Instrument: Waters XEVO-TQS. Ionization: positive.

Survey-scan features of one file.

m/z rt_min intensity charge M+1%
513.059 6.30 1.3e8 - -
513.122 6.30 1.3e8 - -
513.187 6.30 1.3e8 - -
513.251 6.30 1.3e8 - -
513.315 6.30 1.3e8 - -
513.379 6.30 1.3e8 - -
513.443 6.30 1.3e8 - -
513.507 6.30 1.3e8 - -
513.571 6.30 1.3e8 - -
832.198 6.30 1.3e8 - -
832.134 6.30 1.3e8 - -
832.069 6.30 1.3e8 - -
832.005 6.30 1.3e8 - -
831.941 6.30 1.3e8 - -
789.241 6.30 1.3e8 - -
789.049 6.30 1.3e8 - -
788.985 6.30 1.3e8 - -
788.921 6.30 1.3e8 - -
788.857 6.30 1.3e8 - -
788.793 6.30 1.3e8 - -
446.858 6.30 1.3e8 - -
446.922 6.30 1.3e8 - -
788.601 6.30 1.3e8 - -
789.305 6.30 1.3e8 - -
447.050 6.30 1.3e8 - -
447.562 6.30 1.3e8 - -
447.626 6.30 1.3e8 - -
447.690 6.30 1.3e8 - -
788.537 6.30 1.3e8 - -
788.473 6.30 1.3e8 - -
788.409 6.30 1.3e8 - -
788.345 6.30 1.3e8 - -
788.281 6.30 1.3e8 - -
446.986 6.30 1.3e8 - -
789.369 6.30 1.3e8 - -
789.690 6.30 1.3e8 - -
789.625 6.30 1.3e8 - -
789.561 6.30 1.3e8 - -
789.497 6.30 1.3e8 - -
789.433 6.30 1.3e8 - -
832.262 6.30 1.3e8 - -
788.217 6.30 1.3e8 - -
833.350 6.30 1.3e8 - -
833.286 6.30 1.3e8 - -
833.222 6.30 1.3e8 - -
833.158 6.30 1.3e8 - -
833.094 6.30 1.3e8 - -
833.030 6.30 1.3e8 - -
832.966 6.30 1.3e8 - -
832.902 6.30 1.3e8 - -
832.838 6.30 1.3e8 - -
832.774 6.30 1.3e8 - -
833.414 6.30 1.3e8 - -
832.710 6.30 1.3e8 - -
832.582 6.30 1.3e8 - -
832.518 6.30 1.3e8 - -
832.454 6.30 1.3e8 - -
832.390 6.30 1.3e8 - -
832.326 6.30 1.3e8 - -
832.646 6.30 1.3e8 - -
833.478 6.30 1.3e8 - -
833.734 6.30 1.3e8 - -
833.670 6.30 1.3e8 - -
833.606 6.30 1.3e8 - -
833.542 6.30 1.3e8 - -
469.395 6.30 1.3e8 - -
469.459 6.30 1.3e8 - -
469.523 6.30 1.3e8 - -
469.587 6.30 1.3e8 - -
469.651 6.30 1.3e8 - -
491.227 6.30 1.3e8 - -
469.715 6.30 1.3e8 - -
469.843 6.30 1.3e8 - -
491.163 6.30 1.3e8 - -
469.779 6.30 1.3e8 - -
469.010 6.30 1.3e8 - -
491.355 6.30 1.3e8 - -
469.074 6.30 1.3e8 - -
744.044 6.30 1.3e8 - -
491.419 6.30 1.3e8 - -
491.483 6.30 1.3e8 - -
491.547 6.30 1.3e8 - -
469.138 6.30 1.3e8 - -
491.611 6.30 1.3e8 - -
491.291 6.30 1.3e8 - -
468.818 6.30 1.3e8 - -
491.675 6.30 1.3e8 - -
468.946 6.30 1.3e8 - -
491.803 6.30 1.3e8 - -
491.867 6.30 1.3e8 - -
468.882 6.30 1.3e8 - -
469.202 6.30 1.3e8 - -
469.330 6.30 1.3e8 - -
491.931 6.30 1.3e8 - -
491.995 6.30 1.3e8 - -
744.108 6.30 1.3e8 - -
492.059 6.30 1.3e8 - -
491.739 6.30 1.3e8 - -
745.645 6.30 1.3e8 - -
745.581 6.30 1.3e8 - -
744.813 6.30 1.3e8 - -
788.153 6.30 1.3e8 - -
491.035 6.30 1.3e8 - -
490.970 6.30 1.3e8 - -
744.364 6.30 1.3e8 - -
744.621 6.30 1.3e8 - -
744.557 6.30 1.3e8 - -
490.842 6.30 1.3e8 - -
744.493 6.30 1.3e8 - -
490.907 6.30 1.3e8 - -
469.907 6.30 1.3e8 - -
744.300 6.30 1.3e8 - -
469.971 6.30 1.3e8 - -
744.236 6.30 1.3e8 - -
491.099 6.30 1.3e8 - -
745.709 6.30 1.3e8 - -
787.897 6.30 1.3e8 - -
787.961 6.30 1.3e8 - -
512.866 6.30 1.3e8 - -
447.818 6.30 1.3e8 - -
535.915 6.30 1.3e8 - -
514.083 6.30 1.3e8 - -
557.298 6.30 1.3e8 - -
557.106 6.30 1.3e8 - -
446.794 6.30 1.3e8 - -
535.018 6.30 1.3e8 - -
789.754 6.30 1.3e8 - -
557.682 6.30 1.3e8 - -
447.882 6.30 1.3e8 - -
492.123 6.30 1.3e8 - -
514.019 6.30 1.3e8 - -
557.618 6.30 1.3e8 - -
447.754 6.30 1.3e8 - -
743.852 6.30 1.3e8 - -
535.979 6.30 1.3e8 - -
534.954 6.30 1.3e8 - -
557.170 6.30 1.3e8 - -
470.035 6.30 1.3e8 - -
833.798 6.30 1.3e8 - -
579.449 6.30 1.3e8 - -
490.778 6.30 1.3e8 - -
512.802 6.30 1.3e8 - -
745.773 6.30 1.3e8 - -
579.385 6.30 1.3e8 - -
701.600 6.30 1.3e8 - -
831.877 6.30 1.3e8 - -
470.099 6.30 1.3e8 - -
447.946 6.30 1.3e8 - -
536.043 6.30 1.3e8 - -
789.818 6.30 1.3e8 - -
492.187 6.30 1.3e8 - -
579.513 6.30 1.3e8 - -
468.754 6.30 1.3e8 - -
514.147 6.30 1.2e8 - -
557.042 6.30 1.2e8 - -
789.882 6.30 1.2e8 - -
534.826 6.30 1.2e8 - -
701.664 6.30 1.2e8 - -
425.345 6.30 1.2e8 - -
833.862 6.30 1.2e8 - -
834.182 6.30 1.2e8 - -
448.010 6.30 1.1e8 - -
834.310 6.30 1.1e8 - -
789.946 6.30 1.1e8 - -
790.202 6.30 1.1e8 - -
834.054 6.30 1.1e8 - -
834.246 6.30 1.1e8 - -
790.074 6.30 1.1e8 - -
834.118 6.30 1.1e8 - -
790.010 6.30 1.1e8 - -
514.211 6.30 1.1e8 - -
790.266 6.30 1.1e8 - -
833.926 6.30 1.1e8 - -
115.558 6.61 1.3e8 - -
115.622 6.61 1.3e8 - -
115.686 6.61 1.3e8 - -
115.750 6.61 1.3e8 - -
115.814 6.61 1.3e8 - -
115.878 6.61 1.3e8 - -
115.942 6.61 1.3e8 - -
116.006 6.61 1.3e8 - -
116.070 6.61 1.3e8 - -
116.135 6.61 1.3e8 - -
116.199 6.61 1.3e8 - -
116.263 6.61 1.3e8 - -
116.327 6.61 1.3e8 - -
360.615 6.61 1.3e8 - -
360.679 6.61 1.3e8 - -
360.743 6.61 1.3e8 - -
360.807 6.61 1.3e8 - -
360.871 6.61 1.3e8 - -
360.935 6.61 1.3e8 - -
360.999 6.61 1.3e8 - -
361.063 6.61 1.3e8 - -
361.127 6.61 1.3e8 - -
358.502 6.61 1.3e8 - -
358.566 6.61 1.3e8 - -
358.630 6.61 1.3e8 - -
358.694 6.61 1.3e8 - -
358.758 6.61 1.3e8 - -
